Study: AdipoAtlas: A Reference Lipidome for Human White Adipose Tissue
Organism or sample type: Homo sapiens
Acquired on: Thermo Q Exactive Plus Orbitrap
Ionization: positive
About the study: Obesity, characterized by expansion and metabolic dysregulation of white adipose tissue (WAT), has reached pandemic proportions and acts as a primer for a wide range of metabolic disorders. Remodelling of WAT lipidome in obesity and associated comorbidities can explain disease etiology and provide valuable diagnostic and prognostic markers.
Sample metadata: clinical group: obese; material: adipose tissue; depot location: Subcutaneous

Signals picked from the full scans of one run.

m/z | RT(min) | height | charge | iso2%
711.469 | 4.41 | 1.1e6 | 2 | -
423.737 | 4.41 | 1.1e6 | - | -
545.330 | 4.41 | 1.1e6 | 1 | -
689.455 | 4.41 | 9.4e5 | 2 | -
426.215 | 4.41 | 7.8e5 | 2 | -
631.414 | 4.41 | 7.4e5 | 2 | -
313.321 | 4.41 | 7.0e5 | - | -
845.414 | 4.41 | 6.7e5 | 1 | -
298.347 | 4.41 | 6.0e5 | - | -
238.217 | 4.41 | 5.4e5 | - | -
166.052 | 4.41 | 5.4e5 | - | -
158.027 | 4.44 | 3.4e6 | - | -
698.456 | 4.45 | 7.5e5 | - | -
201.017 | 4.45 | 5.4e5 | - | -
724.527 | 4.45 | 5.2e5 | - | -
183.062 | 4.46 | 2.8e6 | 1 | 17
158.973 | 4.46 | 2.1e6 | - | -
202.994 | 4.46 | 2.1e6 | - | -
204.196 | 4.46 | 1.3e6 | - | -
377.233 | 4.46 | 1.2e6 | 2 | -
177.981 | 4.46 | 1.1e6 | - | -
202.000 | 4.46 | 1.0e6 | - | -
193.986 | 4.46 | 1.0e6 | - | -
201.072 | 4.46 | 9.5e5 | - | -
203.996 | 4.46 | 7.9e5 | - | -
217.050 | 4.46 | 7.8e5 | - | -
235.012 | 4.46 | 7.7e5 | - | -
161.968 | 4.46 | 7.7e5 | - | -
297.991 | 4.46 | 6.9e5 | - | -
300.290 | 4.46 | 6.6e5 | - | -
408.252 | 4.46 | 6.4e5 | - | -
162.969 | 4.46 | 6.0e5 | - | -
315.964 | 4.46 | 5.6e5 | - | -
298.347 | 4.46 | 5.5e5 | - | -
201.997 | 4.46 | 5.3e5 | - | -
176.983 | 4.46 | 5.0e5 | - | -
175.098 | 4.48 | 1.2e6 | - | -
211.012 | 4.49 | 3.7e6 | - | -
165.051 | 4.49 | 3.6e6 | 1 | 15
199.999 | 4.49 | 3.5e6 | - | -
183.062 | 4.49 | 2.4e6 | 1 | 13
697.453 | 4.49 | 2.2e6 | 2 | -
158.973 | 4.49 | 2.0e6 | - | -
675.440 | 4.49 | 2.0e6 | 2 | -
202.994 | 4.49 | 2.0e6 | - | -
204.196 | 4.49 | 1.9e6 | 1 | -
201.072 | 4.49 | 1.1e6 | - | -
377.233 | 4.49 | 1.0e6 | - | -
193.986 | 4.49 | 9.6e5 | - | -
217.050 | 4.49 | 8.7e5 | - | -
711.468 | 4.49 | 8.3e5 | 2 | -
405.213 | 4.49 | 7.8e5 | - | -
161.968 | 4.49 | 7.5e5 | - | -
297.991 | 4.49 | 7.2e5 | - | -
400.379 | 4.49 | 6.9e5 | - | -
653.427 | 4.49 | 6.8e5 | 2 | -
689.455 | 4.49 | 6.7e5 | 1 | -
203.996 | 4.49 | 6.6e5 | - | -
235.012 | 4.49 | 6.5e5 | - | -
430.389 | 4.49 | 6.4e5 | - | -
201.997 | 4.49 | 6.1e5 | - | -
631.414 | 4.49 | 5.9e5 | 2 | -
300.290 | 4.49 | 5.3e5 | - | -
408.251 | 4.49 | 5.2e5 | - | -
212.074 | 4.51 | 2.8e6 | - | -
175.098 | 4.53 | 7.6e5 | - | -
211.012 | 4.54 | 3.7e6 | - | -
202.180 | 4.54 | 3.5e6 | 1 | -
175.985 | 4.54 | 2.9e6 | - | -
183.062 | 4.54 | 2.6e6 | - | -
158.973 | 4.54 | 1.8e6 | - | -
372.347 | 4.54 | 1.5e6 | 1 | -
421.259 | 4.54 | 1.4e6 | 2 | -
430.389 | 4.54 | 1.3e6 | - | -
176.023 | 4.54 | 1.2e6 | - | -
201.072 | 4.54 | 1.1e6 | - | -
177.981 | 4.54 | 1.0e6 | - | -
193.986 | 4.54 | 9.2e5 | - | -
217.050 | 4.54 | 9.0e5 | - | -
161.968 | 4.54 | 7.7e5 | - | -
297.991 | 4.54 | 6.7e5 | - | -
162.969 | 4.54 | 5.9e5 | - | -
405.213 | 4.54 | 5.6e5 | - | -
176.983 | 4.54 | 5.2e5 | - | -
315.964 | 4.54 | 5.1e5 | - | -
158.978 | 4.54 | 5.0e5 | - | -
203.995 | 4.55 | 6.4e5 | - | -
151.098 | 4.56 | 3.7e6 | - | -
165.051 | 4.56 | 3.7e6 | 1 | 16
199.999 | 4.56 | 3.4e6 | 1 | 26
675.440 | 4.56 | 2.3e6 | 2 | -
165.114 | 4.56 | 2.3e6 | - | -
401.262 | 4.56 | 1.8e6 | 2 | -
202.994 | 4.56 | 1.7e6 | - | -
285.290 | 4.56 | 1.6e6 | 1 | -
443.272 | 4.56 | 1.3e6 | 2 | -
222.055 | 4.56 | 1.2e6 | - | -
711.468 | 4.56 | 1.2e6 | 2 | -
207.186 | 4.56 | 1.0e6 | - | -
222.005 | 4.56 | 9.0e5 | - | -
169.108 | 4.56 | 8.1e5 | - | -
235.012 | 4.56 | 6.9e5 | - | -
719.466 | 4.56 | 6.6e5 | 2 | -
201.017 | 4.56 | 6.5e5 | - | -
653.427 | 4.56 | 6.1e5 | 2 | -
631.414 | 4.56 | 6.0e5 | 2 | -
300.290 | 4.56 | 5.5e5 | - | -
320.958 | 4.56 | 5.3e5 | - | -
166.052 | 4.56 | 4.9e5 | - | -
697.453 | 4.57 | 2.7e6 | 2 | -
175.098 | 4.57 | 1.1e6 | - | -
689.455 | 4.57 | 6.6e5 | 2 | -
733.481 | 4.57 | 5.3e5 | - | -
402.358 | 4.57 | 4.8e5 | - | -
165.051 | 4.61 | 3.7e6 | - | -
151.098 | 4.61 | 3.4e6 | - | -
675.439 | 4.61 | 1.8e6 | - | -
202.994 | 4.61 | 1.6e6 | - | -
285.290 | 4.61 | 1.6e6 | 1 | -
402.358 | 4.61 | 1.3e6 | 1 | -
175.098 | 4.61 | 9.9e5 | - | -
201.072 | 4.61 | 9.1e5 | - | -
202.180 | 4.61 | 8.8e5 | - | -
217.049 | 4.61 | 7.8e5 | - | -
297.991 | 4.61 | 7.0e5 | - | -
161.968 | 4.61 | 6.6e5 | - | -
203.995 | 4.61 | 6.5e5 | - | -
201.997 | 4.61 | 5.1e5 | - | -
320.958 | 4.61 | 5.1e5 | - | -
408.251 | 4.61 | 4.9e5 | - | -
167.093 | 4.62 | 9.3e5 | - | -
162.969 | 4.62 | 5.2e5 | - | -
176.023 | 4.65 | 1.3e6 | - | -
167.093 | 4.66 | 1.1e6 | - | -
223.064 | 4.66 | 6.3e5 | - | -
151.098 | 4.67 | 3.8e6 | - | -
211.012 | 4.68 | 3.9e6 | 1 | -
199.999 | 4.68 | 3.8e6 | 1 | 28
153.113 | 4.68 | 3.5e6 | - | -
443.272 | 4.68 | 3.3e6 | 2 | -
697.453 | 4.68 | 2.8e6 | 2 | -
183.061 | 4.68 | 2.6e6 | 1 | -
165.113 | 4.68 | 2.5e6 | - | -
158.972 | 4.68 | 2.2e6 | - | -
202.994 | 4.68 | 1.9e6 | - | -
675.439 | 4.68 | 1.9e6 | 2 | -
193.986 | 4.68 | 1.0e6 | - | -
711.468 | 4.68 | 9.4e5 | 2 | -
222.055 | 4.68 | 9.3e5 | - | -
719.967 | 4.68 | 9.2e5 | - | -
222.005 | 4.68 | 8.1e5 | - | -
297.991 | 4.68 | 7.6e5 | - | -
733.481 | 4.68 | 7.4e5 | - | -
320.958 | 4.68 | 7.2e5 | - | -
235.012 | 4.68 | 6.7e5 | - | -
167.048 | 4.68 | 6.2e5 | - | -
408.251 | 4.68 | 6.1e5 | 2 | -
300.290 | 4.68 | 5.8e5 | - | -
282.191 | 4.68 | 5.8e5 | - | -
653.426 | 4.68 | 5.6e5 | 2 | -
315.964 | 4.68 | 5.6e5 | - | -
204.994 | 4.68 | 5.3e5 | - | -
326.181 | 4.68 | 5.2e5 | - | -
166.052 | 4.68 | 5.2e5 | - | -
184.144 | 4.68 | 5.0e5 | - | -
298.347 | 4.68 | 4.8e5 | - | -
175.985 | 4.69 | 3.2e6 | - | -
176.023 | 4.69 | 1.4e6 | - | -
177.981 | 4.69 | 1.1e6 | - | -
201.072 | 4.69 | 1.1e6 | - | -
217.049 | 4.69 | 9.7e5 | - | -
203.995 | 4.69 | 7.1e5 | - | -
162.969 | 4.69 | 6.3e5 | - | -
176.983 | 4.69 | 6.1e5 | - | -
158.978 | 4.69 | 5.7e5 | - | -
175.098 | 4.71 | 1.2e6 | - | -
161.082 | 4.72 | 2.2e6 | - | -
177.077 | 4.72 | 5.8e5 | - | -
158.972 | 4.73 | 2.1e6 | - | -
162.969 | 4.73 | 6.4e5 | - | -
211.012 | 4.74 | 3.8e6 | - | -
165.051 | 4.74 | 3.6e6 | 1 | 18
175.985 | 4.74 | 3.5e6 | 1 | 41
199.999 | 4.74 | 3.4e6 | - | -
697.453 | 4.74 | 3.1e6 | 2 | -
183.061 | 4.74 | 2.6e6 | 1 | 13
202.994 | 4.74 | 1.7e6 | - | -
719.967 | 4.74 | 1.5e6 | - | -
675.439 | 4.74 | 1.5e6 | 2 | -
176.023 | 4.74 | 1.4e6 | - | -
201.072 | 4.74 | 1.2e6 | 1 | 15
217.050 | 4.74 | 1.1e6 | - | -
733.481 | 4.74 | 1.0e6 | 2 | -
193.986 | 4.74 | 9.9e5 | - | -
711.468 | 4.74 | 9.3e5 | 2 | -
161.968 | 4.74 | 8.0e5 | - | -
297.991 | 4.74 | 7.1e5 | - | -
612.432 | 4.74 | 7.0e5 | 1 | -
203.995 | 4.74 | 6.8e5 | - | -
176.983 | 4.74 | 6.7e5 | - | -
